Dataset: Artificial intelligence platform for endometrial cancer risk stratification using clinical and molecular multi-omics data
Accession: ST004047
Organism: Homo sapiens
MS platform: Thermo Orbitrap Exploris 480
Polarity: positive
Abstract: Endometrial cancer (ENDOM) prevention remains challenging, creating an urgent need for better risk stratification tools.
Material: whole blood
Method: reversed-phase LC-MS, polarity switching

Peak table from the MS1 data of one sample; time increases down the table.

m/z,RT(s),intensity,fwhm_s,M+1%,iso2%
796.584,550,1.6e6,9,58,-
377.341,550,1.5e6,4,-,-
541.386,550,1.5e6,4,-,-
419.351,550,1.4e6,4,-,-
304.285,550,1.3e6,4,-,-
401.341,550,1.3e6,5,-,-
515.371,550,1.2e6,3,-,-
742.573,550,1.2e6,4,-,-
245.227,550,1.2e6,6,-,-
842.637,550,1.1e6,5,-,-
457.368,550,9.8e5,5,-,-
555.440,550,9.5e5,4,-,-
856.581,550,9.5e5,4,-,-
477.355,550,9.4e5,3,-,-
544.338,550,9.1e5,5,-,-
387.326,550,8.9e5,8,-,-
344.262,550,8.7e5,3,-,-
563.428,550,8.0e5,4,-,-
804.549,550,7.5e5,5,-,-
341.185,550,6.6e5,3,-,-
405.300,550,6.4e5,8,-,-
445.331,550,6.4e5,17,-,-
417.336,550,5.8e5,6,-,-
813.613,550,5.8e5,5,-,-
443.352,550,5.8e5,14,-,-
92.734,550,5.7e5,10,-,-
347.294,550,5.1e5,13,-,-
531.364,550,4.9e5,6,-,-
441.373,550,4.5e5,3,-,-
161.132,550,4.1e5,7,-,-
649.515,551,2.1e6,3,42,-
458.384,551,1.9e6,3,-,-
256.227,551,1.8e6,3,-,-
455.372,551,1.0e6,5,-,-
483.383,551,9.1e5,10,-,-
536.430,551,7.1e5,7,-,-
510.436,551,1.1e6,3,-,-
132.144,551,1.1e6,15,-,-
346.009,551,9.5e5,10,-,-
744.586,551,7.1e5,5,-,-
